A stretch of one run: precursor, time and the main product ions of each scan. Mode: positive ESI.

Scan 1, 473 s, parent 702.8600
Mass	relative abundance
90.9768	36
158.9644	55
226.9518	100
294.9395	6
362.9269	21
430.9113	6

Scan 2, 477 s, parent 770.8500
Mass	relative abundance
90.9768	38
158.9644	52
226.9519	100
294.9390	6
362.9270	23
430.9146	13

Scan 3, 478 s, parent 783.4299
Mass	relative abundance
108.1246	2
153.8832	2
197.9089	2
269.9634	2
270.9861	8
273.1797	4
277.1928	2
286.9806	2
309.3824	2
329.0283	10
555.2229	45
783.4304	100

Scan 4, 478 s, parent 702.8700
Mass	relative abundance
90.9767	39
158.9644	47
226.9519	100
294.9395	4
362.9270	16
430.9143	3

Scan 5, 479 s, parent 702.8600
Mass	relative abundance
90.9768	35
158.9643	49
226.9519	100
294.9383	4
362.9274	19
430.9149	4

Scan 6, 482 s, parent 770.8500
Mass	relative abundance
90.9768	42
158.9644	56
226.9519	100
294.9395	6
362.9272	21
430.9114	10

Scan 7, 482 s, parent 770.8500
Mass	relative abundance
90.9767	33
158.9642	45
226.9518	100
294.9387	5
362.9265	23
430.9150	11

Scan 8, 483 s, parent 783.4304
Mass	relative abundance
270.9860	11
273.1806	6
286.9816	2
288.9975	3
329.0282	18
555.2219	50
783.4313	100

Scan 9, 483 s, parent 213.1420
Mass	relative abundance
113.0167	1
129.0481	18
130.9328	1
131.0276	5
145.0431	33
147.0227	3
148.9435	3
179.1003	6
195.1316	21
197.1110	9
213.1423	100

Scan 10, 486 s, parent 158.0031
Mass	relative abundance
78.9972	12
97.0076	43
106.9920	48
125.0025	100
130.0079	2
148.0185	4
158.0030	2

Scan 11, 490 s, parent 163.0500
Mass	relative abundance
97.0077	2
122.0193	11
138.0344	7
139.9854	3
140.0299	100
163.0460	57

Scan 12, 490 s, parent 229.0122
Mass	relative abundance
97.0077	4
122.0194	100
124.0156	2
145.0353	3
163.9406	4
164.9425	2
181.9511	3
182.9543	2
205.9964	29
224.0071	22

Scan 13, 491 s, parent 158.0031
Mass	relative abundance
78.9972	14
97.0077	42
106.9920	54
125.0025	100
148.0185	2
158.0030	2

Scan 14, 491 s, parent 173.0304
Mass	relative abundance
99.0033	12
104.0086	3
122.0193	69
132.0036	26
150.0142	100

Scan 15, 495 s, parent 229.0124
Mass	relative abundance
97.0078	4
104.0089	2
122.0194	100
124.0152	2
163.9405	4
164.9421	4
181.9510	3
205.9964	28
224.0071	24

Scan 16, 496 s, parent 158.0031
Mass	relative abundance
78.9972	15
97.0077	42
106.9920	54
125.0025	100
158.0030	2

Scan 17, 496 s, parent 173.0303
Mass	relative abundance
99.0033	11
104.0086	2
122.0193	69
132.0036	24
150.0143	100

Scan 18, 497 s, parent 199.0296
Mass	relative abundance
78.9972	5
97.0077	19
106.9920	47
125.0026	100
148.0186	3
158.0030	46
176.0135	27
188.9732	6

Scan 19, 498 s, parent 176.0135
Mass	relative abundance
78.9973	5
97.0078	26
106.9921	40
125.0027	100
130.0080	2
148.0187	7
158.0031	23
166.0293	8
176.0136	15

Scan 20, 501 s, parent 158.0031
Mass	relative abundance
78.9972	13
97.0076	43
106.9920	52
125.0025	100
158.0030	2

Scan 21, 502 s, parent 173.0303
Mass	relative abundance
97.0076	2
99.0033	11
122.0192	66
132.0035	23
150.0142	100

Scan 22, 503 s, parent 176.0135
Mass	relative abundance
78.9973	5
97.0077	26
106.9920	40
125.0026	100
130.0080	2
148.0186	6
158.0031	23
166.0292	5
176.0135	16

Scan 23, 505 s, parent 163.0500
Mass	relative abundance
116.9663	4
122.0193	10
138.0344	7
139.9822	9
140.0299	100
163.0460	57

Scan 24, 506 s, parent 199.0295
Mass	relative abundance
78.9972	4
97.0077	19
106.9920	43
125.0026	100
148.0186	2
158.0030	47
176.0135	30
188.9731	10
196.9618	3

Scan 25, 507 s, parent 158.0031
Mass	relative abundance
78.9972	13
97.0077	41
106.9920	50
125.0025	100
158.0030	2

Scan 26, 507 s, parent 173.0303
Mass	relative abundance
97.0077	2
99.0033	12
122.0193	66
132.0036	22
149.9406	2
150.0142	100

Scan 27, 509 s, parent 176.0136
Mass	relative abundance
78.9972	5
97.0077	26
106.9920	41
125.0026	100
130.0079	2
148.0186	5
158.0031	24
166.0292	4
176.0135	16

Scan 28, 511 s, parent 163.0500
Mass	relative abundance
97.0077	2
116.9662	6
122.0193	10
138.0343	7
139.9821	12
140.0299	100
163.0460	55

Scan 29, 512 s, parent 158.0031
Mass	relative abundance
78.9972	12
97.0076	41
106.9920	51
125.0025	100
158.0030	2

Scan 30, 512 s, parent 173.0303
Mass	relative abundance
97.0077	2
99.0033	11
122.0193	64
132.0036	21
149.9406	3
150.0143	100

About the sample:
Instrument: Q-Exactive
Study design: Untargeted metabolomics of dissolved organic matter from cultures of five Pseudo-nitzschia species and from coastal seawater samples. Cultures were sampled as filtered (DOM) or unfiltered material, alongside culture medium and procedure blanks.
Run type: blank
Study: Pseudonitzschia Metabolomes
